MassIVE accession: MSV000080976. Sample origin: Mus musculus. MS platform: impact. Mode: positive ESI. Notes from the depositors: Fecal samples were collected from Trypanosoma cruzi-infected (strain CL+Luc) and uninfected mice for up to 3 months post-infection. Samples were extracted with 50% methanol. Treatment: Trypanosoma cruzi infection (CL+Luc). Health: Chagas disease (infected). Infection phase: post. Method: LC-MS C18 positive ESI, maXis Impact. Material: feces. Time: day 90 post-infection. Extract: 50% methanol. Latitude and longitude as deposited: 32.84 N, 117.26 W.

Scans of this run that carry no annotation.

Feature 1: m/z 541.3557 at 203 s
112.118 -> I=12
129.142 -> I=18
191.074 -> I=100
192.076 -> I=13
206.121 -> I=30
248.130 -> I=13
265.159 -> I=14
277.194 -> I=20
295.166 -> I=19
313.176 -> I=17
362.246 -> I=13
377.256 -> I=38
458.263 -> I=21
459.272 -> I=19

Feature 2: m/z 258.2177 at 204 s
95.090 -> I=7
107.091 -> I=4
222.188 -> I=40
223.192 -> I=4
240.199 -> I=100
241.203 -> I=11

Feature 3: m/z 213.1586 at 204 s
79.060 -> I=12
91.060 -> I=9
93.075 -> I=25
97.070 -> I=5
105.048 -> I=5
105.074 -> I=4
107.090 -> I=17
133.105 -> I=10
135.121 -> I=100
136.124 -> I=6
149.137 -> I=5
177.132 -> I=4

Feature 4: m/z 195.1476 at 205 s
79.060 -> I=15
81.075 -> I=6
91.059 -> I=13
93.075 -> I=24
95.055 -> I=5
97.070 -> I=6
105.049 -> I=6
105.075 -> I=6
107.053 -> I=5
107.091 -> I=23
133.106 -> I=11
135.049 -> I=6
135.121 -> I=100
136.125 -> I=8

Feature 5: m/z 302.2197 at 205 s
81.076 -> I=17
84.086 -> I=12
86.102 -> I=100
102.096 -> I=48
107.054 -> I=43
115.043 -> I=13
120.085 -> I=26
123.121 -> I=14
143.122 -> I=82
145.053 -> I=27
202.112 -> I=39
206.122 -> I=13
216.127 -> I=35
218.157 -> I=95

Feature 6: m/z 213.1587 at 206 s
79.060 -> I=19
81.076 -> I=4
83.054 -> I=6
91.060 -> I=9
93.075 -> I=31
97.070 -> I=5
105.049 -> I=7
107.091 -> I=16
133.105 -> I=9
135.121 -> I=100
136.125 -> I=8
149.136 -> I=5

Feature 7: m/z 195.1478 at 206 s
79.059 -> I=12
81.075 -> I=6
83.056 -> I=7
91.059 -> I=13
93.075 -> I=31
95.091 -> I=5
105.050 -> I=11
105.073 -> I=11
107.054 -> I=7
107.090 -> I=23
133.105 -> I=16
135.049 -> I=6
135.122 -> I=100
136.124 -> I=6

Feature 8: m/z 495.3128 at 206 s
112.117 -> I=18
129.143 -> I=12
155.122 -> I=31
225.095 -> I=13
229.205 -> I=14
251.072 -> I=15
265.106 -> I=100
266.109 -> I=21
421.218 -> I=17
452.257 -> I=15
466.271 -> I=54
467.278 -> I=24
478.271 -> I=16
493.281 -> I=52

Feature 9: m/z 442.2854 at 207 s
72.087 -> I=5
107.054 -> I=10
149.064 -> I=4
205.137 -> I=18
206.121 -> I=100
207.124 -> I=13
220.137 -> I=7
223.148 -> I=4
276.210 -> I=12
277.195 -> I=16
294.221 -> I=11
425.245 -> I=9

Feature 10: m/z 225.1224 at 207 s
79.060 -> I=10
91.059 -> I=43
93.076 -> I=9
105.075 -> I=11
107.090 -> I=14
117.074 -> I=18
119.090 -> I=100
125.064 -> I=18
128.066 -> I=9
133.105 -> I=39
137.100 -> I=66
161.099 -> I=16
162.058 -> I=9
163.064 -> I=30

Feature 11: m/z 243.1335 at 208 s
86.102 -> I=4
91.059 -> I=23
93.074 -> I=5
105.075 -> I=14
117.073 -> I=11
119.090 -> I=100
120.093 -> I=6
125.063 -> I=7
133.106 -> I=29
137.101 -> I=54
147.084 -> I=9
161.099 -> I=25
165.095 -> I=13
179.111 -> I=23

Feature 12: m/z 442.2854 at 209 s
72.087 -> I=5
107.054 -> I=12
149.064 -> I=5
205.137 -> I=17
206.121 -> I=100
207.124 -> I=14
220.137 -> I=7
223.147 -> I=4
276.210 -> I=12
277.195 -> I=16
294.220 -> I=9
425.246 -> I=8

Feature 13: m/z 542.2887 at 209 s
86.102 -> I=21
187.148 -> I=49
199.148 -> I=32
200.095 -> I=30
218.106 -> I=41
236.116 -> I=100
265.158 -> I=55
269.151 -> I=23
279.173 -> I=51
295.167 -> I=35
313.178 -> I=51
331.189 -> I=30
349.199 -> I=29
458.231 -> I=32

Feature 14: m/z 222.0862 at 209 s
107.054 -> I=11
116.054 -> I=6
134.065 -> I=12
144.049 -> I=15
148.043 -> I=6
162.059 -> I=100
163.062 -> I=7

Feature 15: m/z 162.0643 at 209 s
89.044 -> I=42
92.055 -> I=4
94.070 -> I=6
116.054 -> I=100
117.057 -> I=9
120.049 -> I=7
134.065 -> I=16
144.049 -> I=42
145.053 -> I=5

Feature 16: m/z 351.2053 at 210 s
118.069 -> I=7
119.078 -> I=9
146.100 -> I=100
147.104 -> I=11
150.061 -> I=4
162.058 -> I=5
192.106 -> I=78
193.109 -> I=7
305.187 -> I=7

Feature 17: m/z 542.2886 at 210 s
86.102 -> I=7
117.059 -> I=7
187.148 -> I=20
200.096 -> I=9
218.106 -> I=16
236.116 -> I=100
237.119 -> I=13
265.158 -> I=10
279.173 -> I=12
295.167 -> I=8
313.179 -> I=13
331.189 -> I=10
349.199 -> I=22
377.194 -> I=7

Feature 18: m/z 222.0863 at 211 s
107.054 -> I=14
116.055 -> I=5
134.064 -> I=9
144.049 -> I=15
148.043 -> I=9
162.059 -> I=100
163.061 -> I=7

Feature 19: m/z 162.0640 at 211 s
89.044 -> I=30
90.047 -> I=5
106.066 -> I=5
115.057 -> I=6
116.054 -> I=100
117.059 -> I=9
118.067 -> I=5
134.063 -> I=6
143.078 -> I=8
144.048 -> I=29
145.052 -> I=5

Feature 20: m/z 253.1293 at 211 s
107.053 -> I=13
133.081 -> I=17
147.096 -> I=81
148.099 -> I=10
161.112 -> I=90
162.119 -> I=24
165.108 -> I=18
175.090 -> I=11
189.105 -> I=26
193.102 -> I=8
207.117 -> I=81
208.119 -> I=11
217.101 -> I=19
235.111 -> I=100

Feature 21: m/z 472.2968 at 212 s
107.054 -> I=9
137.064 -> I=21
205.138 -> I=16
206.121 -> I=100
207.124 -> I=14
235.147 -> I=15
236.132 -> I=77
237.135 -> I=13
276.210 -> I=13
277.195 -> I=16
294.221 -> I=12
306.220 -> I=11
307.205 -> I=13
455.257 -> I=15

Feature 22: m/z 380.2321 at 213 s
86.102 -> I=19
101.076 -> I=11
120.085 -> I=7
142.127 -> I=15
143.123 -> I=7
166.090 -> I=4
187.148 -> I=100
188.151 -> I=9

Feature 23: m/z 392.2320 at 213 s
86.065 -> I=7
86.102 -> I=25
88.080 -> I=7
98.102 -> I=82
99.103 -> I=7
120.085 -> I=22
142.127 -> I=7
147.121 -> I=6
155.121 -> I=15
166.090 -> I=12
171.153 -> I=47
199.148 -> I=100
200.151 -> I=10
319.175 -> I=37

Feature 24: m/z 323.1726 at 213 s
124.080 -> I=21
136.080 -> I=38
164.075 -> I=100
165.077 -> I=7
182.085 -> I=18

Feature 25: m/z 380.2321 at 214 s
74.065 -> I=4
86.102 -> I=22
101.076 -> I=10
120.085 -> I=10
142.127 -> I=18
143.123 -> I=7
166.089 -> I=5
187.148 -> I=100
188.151 -> I=11

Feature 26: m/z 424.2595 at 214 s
86.102 -> I=6
100.081 -> I=36
116.075 -> I=5
118.091 -> I=100
119.094 -> I=8
120.087 -> I=5
128.075 -> I=17
213.163 -> I=4
231.173 -> I=27
259.169 -> I=5

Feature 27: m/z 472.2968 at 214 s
72.086 -> I=11
107.055 -> I=16
137.064 -> I=23
149.066 -> I=13
205.136 -> I=18
206.121 -> I=100
235.146 -> I=20
236.130 -> I=70
237.137 -> I=16
250.147 -> I=13
277.196 -> I=20
306.222 -> I=13
307.203 -> I=13
455.258 -> I=31

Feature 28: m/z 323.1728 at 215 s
84.084 -> I=7
91.060 -> I=7
110.074 -> I=8
120.086 -> I=8
121.106 -> I=7
123.052 -> I=7
124.081 -> I=23
126.094 -> I=10
134.066 -> I=7
136.080 -> I=41
138.097 -> I=8
152.074 -> I=8
164.075 -> I=100
182.085 -> I=18

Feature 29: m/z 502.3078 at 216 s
132.070 -> I=7
137.064 -> I=20
235.147 -> I=18
236.132 -> I=100
237.134 -> I=13
245.152 -> I=14
250.147 -> I=7
253.158 -> I=10
273.148 -> I=6
306.220 -> I=17
307.207 -> I=20
324.230 -> I=14
423.324 -> I=8
485.267 -> I=10

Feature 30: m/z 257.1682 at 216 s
84.086 -> I=23
107.054 -> I=10
112.117 -> I=56
113.077 -> I=18
119.054 -> I=8
129.143 -> I=18
131.054 -> I=15
135.048 -> I=17
155.122 -> I=81
223.079 -> I=14
225.095 -> I=100
226.098 -> I=12
251.074 -> I=91
252.077 -> I=11

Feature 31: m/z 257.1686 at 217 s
84.086 -> I=32
107.055 -> I=17
112.117 -> I=62
113.076 -> I=13
119.055 -> I=13
129.143 -> I=27
131.054 -> I=16
135.049 -> I=23
155.123 -> I=98
176.085 -> I=9
223.080 -> I=20
225.095 -> I=100
226.099 -> I=13
251.074 -> I=86

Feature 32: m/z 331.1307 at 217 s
121.070 -> I=7
123.048 -> I=34
124.079 -> I=6
128.077 -> I=6
138.059 -> I=6
149.064 -> I=91
150.067 -> I=7
152.075 -> I=100
153.077 -> I=8
161.064 -> I=33
165.058 -> I=8
170.085 -> I=35
259.119 -> I=13
295.100 -> I=8

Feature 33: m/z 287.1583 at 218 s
92.056 -> I=27
108.049 -> I=36
110.063 -> I=7
110.077 -> I=6
121.069 -> I=5
130.022 -> I=5
131.089 -> I=7
144.087 -> I=5
145.106 -> I=6
156.016 -> I=38
158.064 -> I=20
215.129 -> I=100
216.135 -> I=10
243.150 -> I=8

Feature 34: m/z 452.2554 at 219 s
86.101 -> I=8
100.081 -> I=37
146.085 -> I=100
147.088 -> I=7
156.070 -> I=10
213.163 -> I=7
239.179 -> I=5
241.157 -> I=5
259.168 -> I=21

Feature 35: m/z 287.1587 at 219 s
92.055 -> I=10
100.081 -> I=6
108.049 -> I=18
110.073 -> I=5
119.090 -> I=5
120.087 -> I=5
130.069 -> I=9
133.107 -> I=5
156.017 -> I=12
158.064 -> I=9
159.118 -> I=6
215.130 -> I=100
243.150 -> I=5
285.158 -> I=6

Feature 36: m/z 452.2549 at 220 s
86.102 -> I=7
100.081 -> I=37
146.086 -> I=100
147.088 -> I=7
156.070 -> I=8
213.163 -> I=6
241.159 -> I=5
259.169 -> I=19

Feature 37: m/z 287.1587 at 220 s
215.129 -> I=100
216.134 -> I=8

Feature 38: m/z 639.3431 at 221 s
116.075 -> I=31
120.086 -> I=23
218.105 -> I=22
236.116 -> I=81
263.142 -> I=100
265.157 -> I=23
293.151 -> I=22
295.167 -> I=34
313.179 -> I=45
323.162 -> I=20
331.188 -> I=32
341.174 -> I=22
349.199 -> I=51
377.194 -> I=33

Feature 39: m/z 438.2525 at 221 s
145.033 -> I=14
147.048 -> I=22
157.112 -> I=16
225.095 -> I=33
265.090 -> I=18
285.115 -> I=17
290.085 -> I=15
291.068 -> I=43
320.130 -> I=15
348.126 -> I=100
349.129 -> I=23
363.202 -> I=18
419.200 -> I=44
436.226 -> I=64

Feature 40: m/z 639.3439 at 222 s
116.075 -> I=18
120.086 -> I=14
218.105 -> I=14
236.116 -> I=100
237.120 -> I=12
263.142 -> I=52
295.167 -> I=17
313.179 -> I=22
331.189 -> I=15
341.173 -> I=11
349.199 -> I=55
350.203 -> I=11
377.194 -> I=35
524.262 -> I=13

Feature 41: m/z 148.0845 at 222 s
79.059 -> I=5
91.056 -> I=9
94.071 -> I=19
95.057 -> I=5
103.059 -> I=38
105.050 -> I=18
106.070 -> I=100
107.072 -> I=11
117.060 -> I=6
119.075 -> I=5
128.054 -> I=5
130.070 -> I=60
131.071 -> I=7
148.081 -> I=44

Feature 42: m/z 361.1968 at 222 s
120.085 -> I=5
289.164 -> I=100
290.167 -> I=12

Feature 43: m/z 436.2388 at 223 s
120.085 -> I=15
130.090 -> I=32
132.069 -> I=18
145.031 -> I=15
147.047 -> I=28
204.105 -> I=18
290.084 -> I=17
291.067 -> I=48
292.074 -> I=16
348.126 -> I=100
349.129 -> I=32
363.201 -> I=19
419.198 -> I=48
420.205 -> I=16

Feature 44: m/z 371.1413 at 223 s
105.074 -> I=7
110.075 -> I=11
119.090 -> I=11
120.083 -> I=12
133.107 -> I=7
135.085 -> I=8
137.065 -> I=8
148.080 -> I=38
159.121 -> I=7
166.090 -> I=100
167.092 -> I=8
228.036 -> I=9
303.141 -> I=8
369.190 -> I=9

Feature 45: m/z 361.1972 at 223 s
84.087 -> I=6
86.102 -> I=5
116.075 -> I=10
131.089 -> I=4
289.116 -> I=4
289.166 -> I=100
290.168 -> I=19

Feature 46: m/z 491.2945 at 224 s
86.102 -> I=6
116.041 -> I=6
120.084 -> I=11
127.054 -> I=5
130.055 -> I=5
136.079 -> I=10
145.065 -> I=100
146.069 -> I=11
157.102 -> I=9
162.026 -> I=4
180.105 -> I=8
199.145 -> I=14
227.144 -> I=5
478.280 -> I=5

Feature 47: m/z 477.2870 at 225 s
86.101 -> I=5
116.075 -> I=31
120.086 -> I=36
142.126 -> I=4
187.148 -> I=100
188.151 -> I=14
215.143 -> I=27
216.145 -> I=5
263.142 -> I=30
264.145 -> I=5

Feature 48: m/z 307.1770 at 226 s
124.081 -> I=21
126.097 -> I=10
131.090 -> I=8
136.080 -> I=58
138.095 -> I=61
162.060 -> I=11
164.075 -> I=100
165.079 -> I=11
166.091 -> I=19
174.073 -> I=9
180.105 -> I=12
228.050 -> I=56
229.059 -> I=32
241.200 -> I=13

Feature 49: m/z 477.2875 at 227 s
86.102 -> I=7
101.075 -> I=4
116.075 -> I=36
120.085 -> I=43
121.089 -> I=5
142.128 -> I=4
187.148 -> I=100
188.151 -> I=13
215.142 -> I=27
263.142 -> I=29
264.145 -> I=5

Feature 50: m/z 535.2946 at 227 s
86.102 -> I=15
116.075 -> I=37
120.085 -> I=36
130.091 -> I=7
132.070 -> I=59
225.165 -> I=16
243.173 -> I=6
245.153 -> I=100
246.156 -> I=13
253.158 -> I=10
263.142 -> I=55
264.147 -> I=12
273.149 -> I=41
274.150 -> I=8

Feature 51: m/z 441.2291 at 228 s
120.048 -> I=34
132.085 -> I=43
137.064 -> I=100
178.091 -> I=66
201.060 -> I=67
244.066 -> I=34
251.141 -> I=31
256.064 -> I=26
280.120 -> I=41
323.096 -> I=57
380.114 -> I=30
422.162 -> I=86
423.164 -> I=30
439.191 -> I=40

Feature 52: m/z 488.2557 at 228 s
108.049 -> I=8
120.085 -> I=5
122.065 -> I=14
126.060 -> I=10
138.059 -> I=20
166.054 -> I=100
167.057 -> I=10
170.122 -> I=7
295.168 -> I=11

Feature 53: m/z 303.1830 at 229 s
93.072 -> I=6
96.087 -> I=12
105.077 -> I=6
107.055 -> I=6
120.088 -> I=9
124.080 -> I=36
131.092 -> I=9
135.121 -> I=7
138.096 -> I=22
145.104 -> I=13
159.121 -> I=6
163.116 -> I=10
180.106 -> I=100
191.111 -> I=7

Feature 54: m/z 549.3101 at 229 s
100.081 -> I=14
116.075 -> I=26
120.085 -> I=22
146.086 -> I=100
147.088 -> I=9
166.055 -> I=10
213.163 -> I=6
239.180 -> I=15
259.169 -> I=69
260.173 -> I=8
263.142 -> I=47
264.145 -> I=7
267.173 -> I=7
287.163 -> I=35

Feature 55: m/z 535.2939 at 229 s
86.102 -> I=12
116.075 -> I=35
120.086 -> I=33
130.092 -> I=9
132.071 -> I=58
225.164 -> I=19
243.174 -> I=8
245.152 -> I=100
246.156 -> I=16
253.157 -> I=9
263.142 -> I=54
264.145 -> I=10
273.148 -> I=44
274.152 -> I=7

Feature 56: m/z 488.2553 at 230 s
108.049 -> I=11
120.085 -> I=6
122.064 -> I=16
126.059 -> I=11
138.059 -> I=23
148.043 -> I=4
166.054 -> I=100
167.057 -> I=10
170.121 -> I=7
295.167 -> I=12

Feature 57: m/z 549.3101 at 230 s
86.101 -> I=6
100.081 -> I=12
116.075 -> I=26
120.086 -> I=21
146.085 -> I=100
147.089 -> I=8
239.179 -> I=7
259.168 -> I=79
260.171 -> I=10
263.142 -> I=41
264.146 -> I=8
287.163 -> I=34
288.166 -> I=6
434.228 -> I=6

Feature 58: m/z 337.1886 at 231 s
124.080 -> I=13
136.080 -> I=30
164.075 -> I=100
165.077 -> I=7
182.086 -> I=22

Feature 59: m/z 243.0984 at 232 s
103.059 -> I=6
130.070 -> I=10
145.080 -> I=20
157.068 -> I=5
170.076 -> I=24
172.091 -> I=100
173.093 -> I=7
190.100 -> I=4
198.070 -> I=78
199.073 -> I=7
200.085 -> I=11
216.080 -> I=64
217.084 -> I=5

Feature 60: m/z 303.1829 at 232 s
107.054 -> I=7
110.078 -> I=7
110.102 -> I=7
120.086 -> I=19
121.094 -> I=9
124.081 -> I=21
133.106 -> I=6
138.096 -> I=15
145.107 -> I=8
159.122 -> I=6
172.088 -> I=7
180.105 -> I=100
181.108 -> I=9
243.093 -> I=10

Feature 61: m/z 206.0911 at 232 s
91.061 -> I=5
118.070 -> I=5
128.054 -> I=40
132.048 -> I=15
146.064 -> I=100
147.066 -> I=5

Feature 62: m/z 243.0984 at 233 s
103.059 -> I=6
118.070 -> I=6
130.071 -> I=9
145.080 -> I=30
157.074 -> I=6
170.076 -> I=28
172.091 -> I=100
173.092 -> I=7
190.100 -> I=6
198.069 -> I=82
199.073 -> I=7
200.086 -> I=13
216.080 -> I=71
217.084 -> I=5

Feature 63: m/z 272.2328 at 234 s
81.075 -> I=4
168.084 -> I=8
200.147 -> I=4
222.188 -> I=26
254.214 -> I=100
255.218 -> I=15

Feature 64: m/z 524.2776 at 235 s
86.101 -> I=7
120.085 -> I=11
166.090 -> I=6
170.085 -> I=13
200.094 -> I=7
218.106 -> I=100
219.108 -> I=12
228.089 -> I=8
245.118 -> I=9
265.159 -> I=10
283.168 -> I=7
313.181 -> I=13
331.188 -> I=28
481.271 -> I=6

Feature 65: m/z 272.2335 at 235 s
81.077 -> I=7
91.058 -> I=10
93.074 -> I=6
123.087 -> I=4
133.104 -> I=5
156.081 -> I=7
196.114 -> I=5
214.078 -> I=12
222.190 -> I=21
254.215 -> I=100
255.218 -> I=19

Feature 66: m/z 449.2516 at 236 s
110.077 -> I=5
116.076 -> I=5
120.085 -> I=10
132.107 -> I=5
143.122 -> I=5
144.104 -> I=6
146.089 -> I=8
180.105 -> I=12
216.103 -> I=5
271.169 -> I=4
290.103 -> I=4
308.115 -> I=17
377.217 -> I=100
378.224 -> I=19

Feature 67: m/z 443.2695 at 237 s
107.054 -> I=19
130.127 -> I=26
149.064 -> I=5
206.121 -> I=100
207.124 -> I=18
277.194 -> I=10
278.178 -> I=28
279.183 -> I=5
295.204 -> I=43
296.209 -> I=9

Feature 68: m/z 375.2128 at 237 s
120.085 -> I=5
170.064 -> I=5
303.181 -> I=100
304.183 -> I=11

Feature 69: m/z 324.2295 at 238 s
86.102 -> I=30
91.060 -> I=34
105.075 -> I=45
109.070 -> I=20
119.090 -> I=26
131.089 -> I=38
132.107 -> I=21
133.106 -> I=100
147.121 -> I=45
149.100 -> I=30
151.080 -> I=21
151.115 -> I=19
175.115 -> I=29
193.127 -> I=15

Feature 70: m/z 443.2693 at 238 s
107.054 -> I=16
130.127 -> I=24
149.064 -> I=8
206.121 -> I=100
207.125 -> I=14
277.196 -> I=8
278.179 -> I=23
279.182 -> I=4
295.205 -> I=41
296.208 -> I=7

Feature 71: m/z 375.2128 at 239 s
120.086 -> I=4
303.180 -> I=100
304.186 -> I=15

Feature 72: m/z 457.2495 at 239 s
107.055 -> I=24
125.112 -> I=5
126.096 -> I=29
130.092 -> I=5
143.122 -> I=17
144.106 -> I=33
145.109 -> I=4
206.121 -> I=100
207.125 -> I=19
229.158 -> I=4
291.174 -> I=11
292.159 -> I=25
309.185 -> I=52
310.189 -> I=11

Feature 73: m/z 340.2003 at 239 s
105.076 -> I=9
120.085 -> I=10
122.063 -> I=10
124.079 -> I=11
133.107 -> I=14
136.079 -> I=55
138.094 -> I=17
164.074 -> I=100
165.074 -> I=35
181.101 -> I=71
182.085 -> I=24
243.138 -> I=10
277.156 -> I=18
323.162 -> I=34

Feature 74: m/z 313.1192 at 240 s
107.054 -> I=100
108.057 -> I=5
145.070 -> I=17
147.048 -> I=6
173.064 -> I=10
221.100 -> I=16
231.083 -> I=31
249.095 -> I=31
250.096 -> I=6
259.079 -> I=19
260.083 -> I=8
277.089 -> I=59
278.092 -> I=6
295.100 -> I=24

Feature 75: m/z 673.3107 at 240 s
180.105 -> I=4
281.008 -> I=5
343.167 -> I=46
344.176 -> I=100
345.180 -> I=19
468.250 -> I=5
469.258 -> I=23
470.261 -> I=11
548.208 -> I=30
549.209 -> I=10
552.233 -> I=10

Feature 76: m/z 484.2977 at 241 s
110.075 -> I=16
156.081 -> I=29
180.105 -> I=18
206.122 -> I=100
230.122 -> I=16
248.131 -> I=17
276.124 -> I=24
277.195 -> I=24
318.220 -> I=45
319.215 -> I=16
336.231 -> I=41
438.298 -> I=17
482.290 -> I=26
484.302 -> I=70

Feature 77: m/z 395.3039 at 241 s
120.085 -> I=28
121.104 -> I=19
147.084 -> I=26
149.135 -> I=20
175.079 -> I=28
187.149 -> I=30
201.095 -> I=18
243.178 -> I=31
253.160 -> I=23
271.173 -> I=27
342.246 -> I=49
359.273 -> I=56
360.257 -> I=27
377.282 -> I=100

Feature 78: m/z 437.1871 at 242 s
349.074 -> I=9
366.100 -> I=11
378.099 -> I=100
379.102 -> I=23
420.146 -> I=40
421.150 -> I=12

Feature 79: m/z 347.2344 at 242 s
133.106 -> I=44
145.105 -> I=65
147.121 -> I=47
157.106 -> I=64
159.121 -> I=100
161.137 -> I=51
171.121 -> I=38
173.136 -> I=41
203.111 -> I=40
217.125 -> I=43
273.171 -> I=69
311.203 -> I=57
329.214 -> I=83
345.192 -> I=65

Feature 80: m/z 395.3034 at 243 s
120.085 -> I=69
121.105 -> I=35
147.084 -> I=22
151.081 -> I=26
173.101 -> I=20
175.080 -> I=31
201.092 -> I=21
225.168 -> I=30
243.177 -> I=32
271.172 -> I=56
342.245 -> I=60
359.273 -> I=79
360.262 -> I=32
377.282 -> I=100

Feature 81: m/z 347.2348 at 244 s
105.076 -> I=5
145.107 -> I=7
147.121 -> I=5
157.106 -> I=5
159.121 -> I=8
228.052 -> I=13
273.170 -> I=100
274.174 -> I=14
311.205 -> I=4
329.212 -> I=5
345.191 -> I=85

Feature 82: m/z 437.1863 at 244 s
181.051 -> I=8
206.123 -> I=7
263.084 -> I=19
281.095 -> I=9
309.087 -> I=9
349.072 -> I=10
366.102 -> I=12
378.051 -> I=7
378.099 -> I=100
379.102 -> I=27
420.146 -> I=52
421.151 -> I=13
435.201 -> I=7
437.186 -> I=10

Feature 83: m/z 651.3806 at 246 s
229.158 -> I=30
264.127 -> I=55
282.137 -> I=75
311.177 -> I=37
339.173 -> I=30
341.187 -> I=39
359.199 -> I=100
369.183 -> I=34
377.209 -> I=29
387.194 -> I=68
395.219 -> I=30
405.202 -> I=30
452.258 -> I=26
500.276 -> I=28

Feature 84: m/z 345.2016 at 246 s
273.170 -> I=100
274.174 -> I=12

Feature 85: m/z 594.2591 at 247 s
126.026 -> I=16
208.067 -> I=22
227.146 -> I=15
253.161 -> I=10
317.229 -> I=12
335.240 -> I=73
336.243 -> I=22
352.159 -> I=6
353.250 -> I=21
460.254 -> I=62
461.257 -> I=19
478.264 -> I=100
479.266 -> I=32
480.265 -> I=7

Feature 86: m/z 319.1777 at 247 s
106.070 -> I=7
124.081 -> I=5
132.085 -> I=5
134.064 -> I=19
135.071 -> I=9
136.079 -> I=5
148.080 -> I=100
149.084 -> I=13
166.090 -> I=67
167.093 -> I=6
176.074 -> I=14
194.084 -> I=78
195.089 -> I=7
259.146 -> I=5

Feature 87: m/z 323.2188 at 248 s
59.056 -> I=11
73.034 -> I=7
85.069 -> I=5
93.077 -> I=6
103.080 -> I=36
109.107 -> I=5
131.075 -> I=100
132.081 -> I=8
133.104 -> I=9
145.103 -> I=6
148.080 -> I=6
149.086 -> I=5
175.155 -> I=8
195.087 -> I=6

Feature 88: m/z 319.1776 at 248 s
106.069 -> I=6
124.080 -> I=5
134.064 -> I=20
135.071 -> I=9
136.079 -> I=5
148.080 -> I=100
149.085 -> I=14
166.090 -> I=63
167.094 -> I=4
176.075 -> I=18
194.085 -> I=64
195.087 -> I=5
259.147 -> I=4

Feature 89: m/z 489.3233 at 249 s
86.102 -> I=33
116.076 -> I=22
120.085 -> I=54
121.087 -> I=4
180.106 -> I=4
229.158 -> I=17
230.161 -> I=5
233.168 -> I=100
234.172 -> I=20
261.163 -> I=43
262.166 -> I=9

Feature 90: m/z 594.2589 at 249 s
126.026 -> I=14
199.151 -> I=5
208.067 -> I=10
209.136 -> I=5
213.168 -> I=5
227.146 -> I=10
319.244 -> I=13
337.255 -> I=44
338.258 -> I=9
462.269 -> I=100
463.272 -> I=23
464.270 -> I=5
478.263 -> I=5
480.278 -> I=10

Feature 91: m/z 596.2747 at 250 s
126.027 -> I=17
199.152 -> I=6
208.068 -> I=13
209.136 -> I=6
213.167 -> I=6
227.146 -> I=13
227.183 -> I=5
319.245 -> I=15
337.255 -> I=47
338.259 -> I=14
462.269 -> I=100
463.272 -> I=31
464.271 -> I=7
480.279 -> I=8
